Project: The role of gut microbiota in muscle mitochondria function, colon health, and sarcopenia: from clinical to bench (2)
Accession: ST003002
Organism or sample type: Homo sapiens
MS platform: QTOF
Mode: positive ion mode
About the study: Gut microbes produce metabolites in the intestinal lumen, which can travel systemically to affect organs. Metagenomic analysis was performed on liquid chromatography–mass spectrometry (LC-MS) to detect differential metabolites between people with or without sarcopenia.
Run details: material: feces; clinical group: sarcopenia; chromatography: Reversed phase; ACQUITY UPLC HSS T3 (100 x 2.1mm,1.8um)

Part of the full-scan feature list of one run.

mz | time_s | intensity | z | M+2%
287.114 | 213 | 1.2e5 | 1 | 1
309.096 | 213 | 2.0e4 | 1 | -
595.202 | 213 | 1.4e4 | 1 | -
325.069 | 213 | 2.4e3 | - | -
323.160 | 214 | 7.3e3 | 1 | -
345.142 | 214 | 3.8e3 | 1 | -
503.278 | 215 | 2.5e3 | 1 | -
564.359 | 218 | 1.4e5 | 1 | 2
569.314 | 218 | 4.4e4 | 1 | 2
585.287 | 218 | 5.9e3 | 1 | 9
125.107 | 220 | 2.0e3 | - | -
182.081 | 220 | 2.1e3 | - | -
323.159 | 221 | 4.3e3 | 1 | -
345.142 | 221 | 3.9e3 | 1 | -
250.180 | 222 | 4.6e3 | - | -
608.385 | 224 | 6.3e4 | 1 | 3
613.340 | 224 | 1.7e4 | 1 | 3
629.313 | 224 | 2.5e3 | 1 | -
505.240 | 225 | 8.0e3 | 1 | -
337.175 | 225 | 1.9e3 | 1 | -
692.404 | 227 | 2.0e3 | 1 | -
544.120 | 229 | 1.3e5 | 1 | 3
652.411 | 230 | 2.3e4 | 1 | 4
657.365 | 230 | 6.4e3 | 1 | -
356.185 | 231 | 1.9e3 | 1 | -
509.271 | 231 | 1.9e3 | 1 | -
269.143 | 233 | 4.1e3 | 1 | -
291.125 | 233 | 2.8e3 | 1 | -
241.148 | 233 | 2.4e3 | 1 | -
696.436 | 235 | 9.0e3 | 1 | -
701.391 | 235 | 2.9e3 | 1 | -
271.079 | 236 | 5.4e3 | 1 | -
188.111 | 237 | 5.7e3 | 1 | -
205.017 | 237 | 2.9e3 | - | -
210.092 | 237 | 2.5e3 | 1 | 15
370.068 | 238 | 3.0e5 | 1 | 2
250.107 | 238 | 2.4e3 | - | -
740.462 | 240 | 3.9e3 | 1 | -
529.293 | 241 | 2.1e3 | 1 | -
784.488 | 244 | 1.9e3 | 1 | -
146.060 | 244 | 2.7e4 | 1 | -
130.065 | 244 | 3.3e3 | 1 | -
322.099 | 244 | 1.9e3 | - | -
389.168 | 245 | 2.1e3 | 1 | -
367.186 | 245 | 4.6e3 | 1 | -
359.158 | 246 | 1.2e4 | 1 | -
243.091 | 247 | 3.3e3 | 1 | -
337.176 | 248 | 9.7e3 | 1 | -
182.082 | 248 | 8.6e3 | 1 | -
164.071 | 248 | 3.8e3 | - | -
695.324 | 248 | 2.8e3 | 1 | -
491.261 | 250 | 3.1e3 | 1 | -
489.245 | 252 | 2.3e3 | 1 | -
628.382 | 253 | 1.9e3 | 2 | -
381.202 | 254 | 7.9e3 | 1 | 5
509.271 | 255 | 1.2e4 | 1 | -
299.164 | 255 | 2.2e3 | - | -
335.185 | 255 | 2.1e3 | - | -
317.175 | 255 | 2.0e3 | 1 | -
211.148 | 255 | 1.9e3 | - | -
315.109 | 255 | 2.1e3 | - | -
218.212 | 257 | 1.4e4 | 1 | -
413.348 | 257 | 7.8e3 | 1 | -
672.408 | 258 | 2.2e3 | 2 | -
322.099 | 259 | 2.7e3 | 1 | -
314.280 | 260 | 3.3e3 | 1 | -
694.421 | 260 | 2.3e3 | 2 | -
696.898 | 260 | 1.9e3 | 2 | -
185.115 | 260 | 7.0e4 | 1 | -
107.070 | 260 | 4.1e3 | - | -
89.060 | 260 | 3.9e3 | - | -
491.261 | 260 | 2.9e3 | - | -
163.133 | 261 | 1.2e4 | 1 | -
261.101 | 261 | 3.8e3 | 1 | -
468.249 | 262 | 4.2e3 | - | -
337.176 | 263 | 8.8e3 | 1 | -
182.082 | 263 | 3.2e3 | - | -
695.324 | 263 | 2.8e3 | 1 | 20
359.158 | 263 | 1.6e4 | 1 | -
164.071 | 263 | 2.0e3 | - | -
507.150 | 264 | 4.2e4 | 1 | 2
243.088 | 264 | 3.7e4 | 1 | -
265.070 | 264 | 2.1e4 | 1 | -
281.043 | 264 | 2.3e3 | - | -
281.005 | 265 | 5.4e3 | 1 | 9
491.261 | 265 | 4.2e3 | 1 | -
262.238 | 265 | 2.1e3 | - | -
507.256 | 265 | 1.3e4 | 1 | 3
502.301 | 265 | 2.1e3 | 1 | -
361.173 | 266 | 2.2e3 | - | -
237.154 | 269 | 9.5e4 | 1 | 1
178.117 | 269 | 2.5e4 | 1 | -
177.110 | 269 | 1.2e4 | - | -
259.135 | 269 | 1.2e4 | 1 | -
473.299 | 269 | 1.1e4 | 1 | -
236.146 | 269 | 2.8e3 | - | -
514.148 | 270 | 2.5e3 | 1 | -
498.174 | 270 | 2.4e3 | 1 | -
210.113 | 270 | 1.9e3 | - | -
476.192 | 271 | 2.5e4 | 1 | 2
493.219 | 271 | 1.5e4 | 1 | 3
351.191 | 274 | 4.2e3 | 1 | -
224.092 | 274 | 7.3e3 | 1 | 10
371.157 | 274 | 5.4e3 | 1 | -
349.175 | 274 | 4.5e3 | 1 | -
340.133 | 274 | 2.1e3 | - | -
384.084 | 276 | 4.7e5 | 1 | 3
319.165 | 276 | 2.2e4 | 1 | 2
341.147 | 276 | 1.1e4 | 1 | -
689.313 | 276 | 4.3e3 | 1 | 10
667.332 | 276 | 2.7e3 | 1 | -
181.024 | 276 | 2.3e3 | - | -
659.303 | 277 | 8.1e3 | 1 | 6
229.141 | 277 | 5.4e3 | 1 | -
637.321 | 277 | 3.9e3 | 1 | -
207.159 | 277 | 4.4e3 | 1 | -
278.211 | 277 | 4.1e3 | 1 | -
446.182 | 279 | 1.3e4 | 1 | -
463.208 | 279 | 5.6e3 | 1 | -
382.067 | 279 | 2.4e3 | 1 | -
491.261 | 280 | 1.4e4 | 1 | 3
959.531 | 280 | 1.0e4 | 1 | 10
317.175 | 280 | 4.6e3 | 1 | -
335.185 | 280 | 2.6e3 | 1 | -
507.234 | 280 | 1.9e3 | 1 | -
594.334 | 282 | 1.1e4 | - | -
613.298 | 283 | 6.3e3 | 1 | 30
591.319 | 284 | 6.8e5 | 1 | 9
595.345 | 284 | 4.9e3 | 1 | -
319.165 | 284 | 1.1e4 | 1 | -
341.147 | 284 | 4.7e3 | 1 | -
659.303 | 284 | 2.1e3 | 1 | -
321.180 | 288 | 2.0e3 | 1 | -
229.108 | 288 | 1.3e4 | 1 | -
340.133 | 289 | 2.3e4 | 1 | 3
362.114 | 289 | 8.2e3 | 1 | 4
621.328 | 290 | 2.0e4 | 1 | 9
333.181 | 295 | 8.5e3 | 1 | -
387.188 | 295 | 4.9e3 | 1 | -
351.191 | 295 | 2.0e3 | 1 | -
340.133 | 295 | 1.7e4 | 1 | 3
362.114 | 295 | 6.6e3 | 1 | -
255.065 | 296 | 4.2e3 | 1 | -
354.073 | 297 | 6.1e5 | 1 | 3
376.054 | 297 | 2.7e3 | 1 | -
473.250 | 301 | 2.6e3 | 1 | -
621.327 | 302 | 1.3e4 | 1 | 10
292.227 | 303 | 2.9e3 | 1 | -
302.233 | 303 | 2.6e3 | 1 | -
307.096 | 308 | 4.9e4 | 1 | 3
243.134 | 308 | 1.1e4 | 1 | -
329.077 | 308 | 3.1e3 | 1 | -
349.175 | 309 | 4.8e3 | 1 | -
384.082 | 309 | 4.2e3 | 1 | -
336.217 | 311 | 2.5e3 | 1 | -
354.113 | 315 | 1.7e5 | 1 | 2
125.107 | 315 | 6.2e3 | - | -
729.198 | 315 | 6.1e4 | 1 | 7
706.358 | 315 | 2.3e3 | 1 | 19
376.094 | 316 | 6.6e4 | 1 | 2
392.067 | 316 | 1.5e4 | 1 | 9
373.274 | 316 | 4.0e3 | 1 | -
784.379 | 316 | 2.1e3 | 1 | -
246.243 | 320 | 9.5e3 | 1 | -
547.327 | 322 | 1.9e4 | 1 | 14
185.115 | 323 | 3.7e3 | 1 | -
340.132 | 325 | 2.3e3 | 1 | -
290.269 | 325 | 3.4e3 | 1 | -
306.243 | 327 | 1.7e5 | 1 | 1
765.432 | 328 | 7.3e3 | 1 | 7
936.415 | 329 | 1.2e5 | 1 | 8
919.386 | 329 | 5.3e3 | 1 | 13
460.199 | 329 | 1.8e5 | 1 | 2
477.225 | 329 | 8.5e4 | 1 | 2
941.368 | 329 | 7.0e3 | 1 | 11
957.342 | 329 | 6.7e3 | 1 | 15
498.153 | 329 | 6.3e3 | 1 | 8
482.180 | 330 | 1.4e4 | 1 | 3
407.279 | 330 | 3.2e3 | 1 | -
429.261 | 330 | 2.1e3 | 1 | -
352.096 | 332 | 1.1e4 | 1 | -
374.078 | 332 | 3.0e3 | 1 | -
354.072 | 334 | 2.2e3 | - | -
292.263 | 336 | 2.2e3 | 1 | -
128.026 | 338 | 2.9e3 | - | -
716.319 | 340 | 2.1e3 | 1 | 41
855.535 | 344 | 7.9e3 | 1 | 12
447.250 | 344 | 6.2e3 | 1 | -
839.565 | 345 | 1.4e5 | 1 | 7
817.583 | 345 | 1.2e5 | 1 | 7
355.263 | 345 | 9.9e3 | 1 | -
431.276 | 345 | 2.2e3 | 1 | -
799.571 | 345 | 1.7e4 | 1 | 8
373.274 | 345 | 1.6e4 | 1 | 3
391.284 | 345 | 2.0e3 | 1 | -
368.088 | 347 | 1.2e5 | 1 | 2
226.180 | 348 | 3.9e3 | 1 | -
424.305 | 348 | 2.5e3 | 1 | -
266.173 | 348 | 2.5e3 | - | -
389.268 | 352 | 2.2e3 | 1 | -
837.546 | 352 | 2.0e3 | 1 | 30
353.230 | 353 | 3.4e3 | 1 | -
320.259 | 353 | 6.2e3 | 1 | -
98.975 | 357 | 9.2e3 | - | -
185.115 | 360 | 2.8e3 | - | -
361.175 | 361 | 2.7e3 | 1 | -
363.191 | 363 | 9.8e3 | 1 | 7
489.245 | 366 | 3.0e3 | 1 | -
363.191 | 369 | 1.1e4 | 1 | -
714.303 | 370 | 2.4e3 | 1 | 38
839.562 | 370 | 4.7e3 | 1 | -
817.580 | 370 | 3.1e3 | 1 | -
373.274 | 370 | 2.2e3 | 1 | -
227.126 | 373 | 1.1e5 | 1 | 1
87.044 | 373 | 5.4e4 | 1 | -
205.143 | 373 | 1.3e4 | 1 | -
333.181 | 373 | 1.1e4 | 1 | -
250.112 | 376 | 7.1e3 | 1 | -
334.275 | 377 | 5.0e4 | 1 | 2
274.275 | 378 | 4.1e4 | 1 | 1
813.551 | 379 | 1.1e5 | 1 | 6
835.533 | 379 | 8.3e4 | 1 | 7
830.577 | 379 | 3.1e4 | 1 | 7
424.306 | 379 | 1.2e4 | 1 | -
851.505 | 379 | 8.1e3 | 1 | 10
389.269 | 379 | 5.1e3 | 1 | -
353.247 | 379 | 4.6e3 | 1 | -
371.257 | 379 | 2.6e3 | 1 | -
407.279 | 381 | 9.8e3 | 1 | -
429.261 | 381 | 3.2e3 | 1 | -
318.301 | 382 | 4.0e4 | 1 | 93
227.126 | 384 | 1.3e4 | - | -
362.326 | 386 | 5.2e3 | 1 | -
228.196 | 398 | 1.2e4 | 1 | -
250.178 | 398 | 5.8e3 | 1 | -
793.614 | 400 | 3.6e3 | 1 | 19
185.115 | 406 | 2.2e3 | - | -
292.235 | 411 | 2.3e4 | 1 | -
424.305 | 412 | 3.4e3 | 1 | -
373.274 | 413 | 8.8e3 | 1 | 3
817.584 | 414 | 3.4e5 | 1 | 10
839.565 | 414 | 1.6e5 | 1 | 8
855.536 | 414 | 2.8e4 | 1 | 11
834.608 | 414 | 2.4e4 | 1 | 8
355.263 | 414 | 6.2e3 | 1 | -
799.570 | 414 | 2.9e3 | 1 | 14
447.250 | 414 | 2.0e3 | 1 | -
426.321 | 415 | 1.8e4 | 1 | 3
322.122 | 420 | 9.7e3 | 1 | 4
344.104 | 420 | 3.2e3 | 1 | -
227.126 | 421 | 5.7e3 | 1 | -
87.044 | 421 | 3.4e3 | - | -
98.975 | 422 | 8.1e3 | 1 | -
185.115 | 422 | 2.0e3 | - | -
875.474 | 423 | 5.3e3 | 1 | -
475.338 | 424 | 2.2e3 | 1 | -
357.279 | 424 | 1.4e4 | - | -
807.573 | 424 | 7.2e3 | 1 | 9
415.281 | 424 | 5.9e3 | 1 | 7
431.274 | 425 | 4.2e3 | 1 | -
793.614 | 428 | 2.3e3 | 1 | -
324.138 | 429 | 1.1e5 | 1 | 2
346.120 | 429 | 4.3e4 | 1 | 3
669.249 | 429 | 2.3e4 | 1 | 8
362.093 | 429 | 3.2e3 | 1 | 12
87.044 | 431 | 2.8e3 | - | -
302.306 | 434 | 5.0e4 | 1 | 1
346.332 | 436 | 9.7e3 | 1 | -
227.126 | 438 | 5.2e3 | - | -
98.975 | 440 | 8.5e3 | - | -
415.211 | 441 | 7.7e3 | 1 | -
437.193 | 441 | 2.0e3 | 1 | -
777.620 | 442 | 4.9e3 | 1 | 8
737.627 | 442 | 3.0e3 | 1 | -
185.115 | 446 | 2.4e3 | - | -
286.274 | 448 | 2.6e3 | - | -
803.542 | 450 | 6.8e3 | 1 | 12
391.284 | 450 | 3.4e3 | 1 | -
373.274 | 450 | 2.3e3 | 1 | -
453.347 | 451 | 2.2e3 | 1 | -
393.287 | 454 | 8.8e4 | 1 | 1
376.260 | 454 | 2.8e4 | 1 | 2
398.242 | 454 | 2.7e4 | 1 | 2
773.492 | 454 | 3.3e3 | 1 | -
391.284 | 459 | 1.0e4 | 1 | -
803.542 | 459 | 9.3e3 | 1 | 8
413.266 | 459 | 5.5e3 | 1 | -
437.194 | 463 | 5.2e4 | 1 | 2
415.212 | 463 | 1.3e5 | 1 | 2
432.239 | 463 | 7.7e4 | 1 | 2
453.167 | 463 | 1.1e4 | 1 | 7
119.085 | 463 | 6.9e3 | 1 | -
281.139 | 463 | 2.8e3 | 1 | -
851.395 | 463 | 2.7e3 | 1 | -
135.081 | 463 | 2.2e3 | - | -
227.126 | 475 | 4.5e3 | - | -
140.002 | 476 | 2.0e3 | - | -
437.193 | 477 | 4.7e3 | 1 | -
415.212 | 477 | 1.1e4 | 1 | -
440.277 | 479 | 2.1e3 | 1 | -
442.352 | 480 | 4.3e3 | 1 | -
777.619 | 482 | 3.3e3 | 1 | 12
339.253 | 483 | 2.1e3 | 1 | -
415.211 | 485 | 3.5e3 | - | -
437.193 | 486 | 2.4e3 | 1 | -
415.282 | 487 | 5.7e3 | 1 | -
277.180 | 487 | 2.2e3 | 1 | -
357.280 | 487 | 7.3e4 | 1 | 2
807.574 | 487 | 1.7e4 | 1 | 8
785.591 | 487 | 8.2e3 | 1 | 9
431.255 | 487 | 3.6e3 | 1 | -
440.277 | 489 | 3.6e3 | 1 | -
330.337 | 492 | 2.0e4 | 1 | 1
227.126 | 493 | 4.3e3 | - | -
185.115 | 494 | 2.6e3 | - | -
374.363 | 494 | 8.6e3 | 1 | -
892.550 | 497 | 3.9e3 | 1 | -
865.531 | 497 | 3.8e3 | 1 | 41
470.326 | 497 | 3.7e3 | 1 | -
500.259 | 497 | 2.2e3 | 1 | -
785.593 | 498 | 1.6e5 | 1 | 7
807.575 | 498 | 1.5e5 | 1 | 7
357.279 | 498 | 2.3e4 | 1 | 2
431.255 | 498 | 5.5e3 | 1 | 8
415.282 | 498 | 5.0e3 | 1 | -
823.544 | 498 | 4.6e3 | 1 | 12
767.580 | 498 | 2.0e3 | 1 | -
413.266 | 500 | 3.8e3 | 1 | -
852.624 | 500 | 2.1e3 | 1 | 22
408.310 | 501 | 3.6e3 | 1 | -
420.341 | 501 | 9.9e3 | 1 | 7
438.351 | 501 | 4.9e3 | 1 | 10
419.335 | 501 | 4.2e3 | - | -
424.342 | 501 | 4.2e3 | 1 | -
460.333 | 501 | 2.1e3 | 1 | -
542.321 | 502 | 5.8e3 | 1 | -
875.694 | 502 | 4.2e3 | - | -
876.698 | 502 | 4.2e3 | 1 | 10
442.352 | 502 | 2.6e3 | - | -
520.340 | 502 | 1.4e4 | 1 | 4
87.044 | 506 | 2.0e3 | - | -
468.368 | 509 | 3.4e3 | 1 | -
1083.936 | 510 | 1.2e4 | 1 | 17
1065.925 | 510 | 8.0e3 | 1 | 17
1047.913 | 510 | 2.7e3 | 1 | 22
1019.844 | 513 | 6.0e3 | 1 | 13
997.862 | 513 | 5.1e3 | 1 | 16
979.851 | 513 | 3.1e3 | 1 | 15
325.237 | 515 | 3.1e3 | 1 | -
911.790 | 516 | 2.1e4 | 1 | 10
893.779 | 516 | 9.4e3 | 1 | 13
875.768 | 516 | 3.0e3 | 1 | 14
749.694 | 516 | 2.2e3 | 1 | -
933.772 | 517 | 1.9e4 | 1 | 11
457.367 | 518 | 4.0e3 | 1 | -
223.169 | 519 | 2.2e4 | 1 | -
454.293 | 521 | 6.3e3 | 1 | -
476.274 | 521 | 1.9e3 | 1 | -
739.644 | 524 | 1.2e4 | 1 | 8
761.625 | 524 | 1.0e4 | 1 | 8
721.633 | 524 | 4.2e3 | 1 | 10
613.570 | 524 | 3.7e3 | 1 | -
400.342 | 526 | 1.7e4 | 1 | 3
496.340 | 526 | 9.0e3 | 1 | -
518.321 | 527 | 2.2e3 | 1 | -
363.214 | 531 | 4.7e3 | 1 | -
323.222 | 531 | 3.0e3 | 1 | -
515.334 | 536 | 3.7e3 | 1 | -
426.358 | 539 | 1.1e4 | 1 | 3
367.284 | 541 | 3.9e3 | 1 | -
389.266 | 541 | 2.3e3 | 1 | -
304.300 | 549 | 2.3e4 | 1 | -
501.355 | 553 | 1.2e4 | 1 | 4
443.352 | 555 | 8.1e3 | 1 | 5
425.341 | 556 | 5.5e3 | - | -
227.126 | 557 | 4.6e3 | - | -
185.115 | 557 | 3.0e3 | - | -
510.355 | 561 | 3.2e3 | 1 | -
375.251 | 567 | 1.6e4 | 1 | -
353.269 | 567 | 1.4e4 | 1 | -
335.258 | 567 | 6.0e3 | 1 | -
501.355 | 574 | 2.9e3 | - | -
431.316 | 574 | 1.8e4 | 1 | 3
441.261 | 575 | 3.7e3 | 1 | -
319.224 | 577 | 2.5e3 | 1 | -
297.242 | 578 | 1.9e3 | 1 | -
324.290 | 585 | 3.0e3 | 1 | -
428.373 | 586 | 3.7e3 | 1 | -
283.263 | 591 | 5.6e3 | 1 | -
345.237 | 592 | 1.9e3 | - | -
349.273 | 593 | 2.9e3 | 1 | -
457.292 | 595 | 2.4e3 | 1 | -
324.290 | 595 | 6.8e3 | 1 | -
323.222 | 604 | 2.7e3 | 1 | -
355.248 | 604 | 2.0e3 | 1 | -
377.230 | 604 | 4.3e3 | 1 | -
321.240 | 605 | 4.4e3 | 1 | -
746.525 | 605 | 2.4e3 | 1 | -
702.498 | 607 | 4.0e3 | 1 | -
512.415 | 607 | 2.1e3 | - | -
